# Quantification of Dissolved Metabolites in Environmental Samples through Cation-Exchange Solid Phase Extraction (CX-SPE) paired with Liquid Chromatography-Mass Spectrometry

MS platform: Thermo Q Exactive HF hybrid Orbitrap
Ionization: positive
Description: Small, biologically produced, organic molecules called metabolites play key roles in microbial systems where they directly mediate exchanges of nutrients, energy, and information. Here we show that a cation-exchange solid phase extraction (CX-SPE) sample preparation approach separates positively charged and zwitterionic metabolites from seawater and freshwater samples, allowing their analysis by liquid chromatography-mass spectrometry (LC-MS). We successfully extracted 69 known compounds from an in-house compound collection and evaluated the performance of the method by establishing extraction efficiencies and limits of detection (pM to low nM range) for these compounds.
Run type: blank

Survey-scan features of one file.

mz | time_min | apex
155.087 | 1.05 | 1.9e4
164.136 | 1.05 | 1.5e4
115.051 | 1.06 | 2.0e4
182.190 | 1.06 | 1.9e4
198.112 | 1.06 | 1.5e4
540.535 | 1.08 | 2.8e4
175.098 | 1.08 | 2.5e4
382.201 | 1.08 | 2.3e4
137.071 | 1.08 | 2.2e4
180.113 | 1.08 | 2.1e4
211.294 | 1.08 | 2.1e4
316.321 | 1.08 | 1.7e4
215.089 | 1.08 | 1.7e4
524.216 | 1.08 | 1.7e4
130.065 | 1.08 | 1.5e4
289.176 | 1.08 | 1.5e4
164.093 | 1.08 | 1.5e4
156.138 | 1.09 | 1.6e4
313.143 | 1.11 | 2.8e4
258.243 | 1.11 | 1.9e4
286.202 | 1.11 | 1.7e4
410.374 | 1.11 | 1.6e4
101.035 | 1.11 | 1.5e4
421.048 | 1.12 | 2.4e4
218.211 | 1.12 | 1.9e4
102.075 | 1.12 | 1.8e4
215.103 | 1.12 | 1.6e4
370.234 | 1.12 | 1.6e4
590.064 | 1.14 | 4.9e4
323.057 | 1.14 | 4.0e4
243.150 | 1.14 | 2.6e4
372.961 | 1.14 | 2.2e4
335.978 | 1.14 | 2.2e4
474.145 | 1.14 | 2.1e4
228.215 | 1.14 | 1.9e4
371.327 | 1.14 | 1.9e4
401.349 | 1.14 | 1.8e4
90.011 | 1.14 | 1.8e4
140.986 | 1.14 | 1.6e4
136.112 | 1.14 | 1.6e4
319.055 | 1.16 | 3.0e4
252.049 | 1.16 | 2.9e4
399.972 | 1.16 | 2.6e4
578.274 | 1.16 | 2.5e4
137.082 | 1.16 | 2.4e4
251.985 | 1.16 | 2.0e4
493.327 | 1.16 | 1.9e4
170.027 | 1.16 | 1.8e4
461.139 | 1.16 | 1.8e4
195.113 | 1.16 | 1.8e4
165.139 | 1.16 | 1.8e4
439.211 | 1.16 | 1.5e4
420.121 | 1.17 | 8.3e4
680.481 | 1.17 | 3.3e4
150.091 | 1.17 | 2.1e4
219.047 | 1.17 | 1.9e4
143.118 | 1.17 | 1.6e4
209.013 | 1.17 | 1.6e4
170.118 | 1.19 | 2.3e4
210.185 | 1.19 | 1.9e4
145.097 | 1.19 | 1.7e4
193.159 | 1.19 | 1.5e4
262.144 | 1.20 | 2.3e4
354.051 | 1.20 | 1.8e4
82.049 | 1.20 | 1.7e4
158.118 | 1.22 | 1.8e4
141.114 | 1.22 | 1.5e4
216.067 | 1.22 | 1.5e4
261.160 | 1.22 | 1.5e4
145.076 | 1.25 | 2.5e4
240.142 | 1.25 | 2.1e4
230.118 | 1.25 | 2.0e4
298.176 | 1.25 | 1.9e4
212.258 | 1.25 | 1.9e4
149.060 | 1.25 | 1.5e4
316.321 | 1.25 | 1.5e4
289.249 | 1.27 | 2.1e4
273.254 | 1.27 | 2.1e4
67.030 | 1.27 | 2.0e4
398.994 | 1.27 | 1.9e4
178.986 | 1.27 | 1.7e4
138.055 | 1.27 | 1.6e4
131.163 | 1.28 | 2.9e4
149.014 | 1.28 | 2.2e4
249.124 | 1.28 | 2.0e4
227.264 | 1.28 | 1.8e4
140.118 | 1.28 | 1.6e4
310.311 | 1.28 | 1.6e4
212.165 | 1.28 | 1.6e4
182.118 | 1.28 | 1.6e4
283.166 | 1.28 | 1.5e4
132.056 | 1.30 | 2.4e4
179.118 | 1.30 | 2.2e4
246.134 | 1.30 | 1.8e4
432.388 | 1.30 | 1.6e4
234.185 | 1.31 | 2.3e4
181.097 | 1.31 | 2.2e4
211.294 | 1.31 | 2.2e4
410.183 | 1.31 | 2.1e4
354.337 | 1.31 | 1.8e4
105.034 | 1.31 | 1.7e4
163.087 | 1.31 | 1.6e4
229.072 | 1.31 | 1.6e4
411.261 | 1.33 | 2.5e4
391.190 | 1.33 | 2.3e4
251.055 | 1.33 | 2.1e4
112.095 | 1.33 | 1.9e4
211.170 | 1.33 | 1.6e4
128.071 | 1.34 | 1.7e4
504.124 | 1.34 | 1.7e4
239.149 | 1.36 | 2.6e4
108.081 | 1.36 | 2.3e4
141.066 | 1.36 | 2.0e4
158.081 | 1.36 | 1.8e4
185.129 | 1.36 | 1.8e4
410.374 | 1.36 | 1.8e4
241.003 | 1.36 | 1.7e4
357.967 | 1.36 | 1.6e4
628.195 | 1.38 | 3.5e4
702.215 | 1.38 | 3.2e4
214.127 | 1.38 | 2.2e4
358.201 | 1.38 | 1.7e4
392.288 | 1.39 | 1.0e5
554.176 | 1.39 | 4.3e4
314.179 | 1.39 | 2.1e4
371.102 | 1.39 | 2.1e4
100.040 | 1.39 | 1.8e4
717.127 | 1.39 | 1.7e4
209.129 | 1.41 | 2.0e4
227.257 | 1.41 | 2.0e4
463.131 | 1.41 | 1.9e4
165.139 | 1.41 | 1.9e4
79.042 | 1.42 | 3.8e4
536.165 | 1.42 | 3.5e4
484.058 | 1.42 | 3.1e4
610.184 | 1.42 | 3.0e4
223.064 | 1.42 | 2.8e4
684.203 | 1.42 | 2.2e4
227.183 | 1.42 | 2.1e4
370.187 | 1.42 | 2.0e4
371.327 | 1.42 | 1.9e4
312.041 | 1.42 | 1.5e4
389.113 | 1.44 | 2.5e4
127.050 | 1.44 | 2.2e4
289.176 | 1.44 | 2.2e4
156.102 | 1.44 | 1.6e4
376.259 | 1.45 | 3.0e4
217.089 | 1.45 | 1.8e4
393.286 | 1.47 | 6.5e4
108.056 | 1.47 | 2.0e4
369.135 | 1.47 | 2.0e4
437.194 | 1.47 | 1.6e4
251.985 | 1.47 | 1.6e4
421.318 | 1.49 | 1.8e4
145.986 | 1.49 | 1.6e4
269.174 | 1.50 | 5.9e4
434.313 | 1.50 | 3.6e4
215.103 | 1.50 | 2.5e4
150.113 | 1.50 | 2.2e4
272.186 | 1.50 | 2.2e4
318.191 | 1.50 | 1.8e4
98.985 | 1.52 | 4.5e4
304.176 | 1.52 | 4.3e4
255.159 | 1.52 | 3.4e4
300.217 | 1.52 | 2.4e4
388.211 | 1.52 | 2.1e4
255.207 | 1.52 | 2.0e4
354.336 | 1.52 | 1.9e4
261.160 | 1.52 | 1.7e4
164.093 | 1.52 | 1.6e4
288.290 | 1.53 | 9.4e4
286.201 | 1.53 | 3.6e4
318.170 | 1.53 | 2.3e4
151.033 | 1.53 | 2.2e4
488.301 | 1.53 | 1.7e4
464.859 | 1.55 | 6.0e4
236.082 | 1.55 | 2.8e4
462.861 | 1.55 | 2.3e4
388.254 | 1.55 | 1.8e4
170.027 | 1.55 | 1.7e4
124.112 | 1.55 | 1.7e4
200.201 | 1.56 | 7.3e4
119.086 | 1.56 | 4.5e4
384.296 | 1.56 | 2.6e4
67.030 | 1.56 | 1.7e4
124.040 | 1.56 | 1.6e4
218.211 | 1.56 | 1.5e4
185.154 | 1.58 | 9.3e4
293.196 | 1.58 | 7.5e4
466.857 | 1.58 | 6.2e4
310.222 | 1.58 | 4.1e4
324.238 | 1.58 | 3.3e4
296.207 | 1.58 | 3.0e4
285.106 | 1.58 | 2.3e4
197.154 | 1.58 | 2.1e4
191.143 | 1.58 | 2.1e4
223.169 | 1.58 | 2.0e4
254.126 | 1.58 | 1.9e4
152.118 | 1.58 | 1.5e4
171.138 | 1.60 | 5.5e4
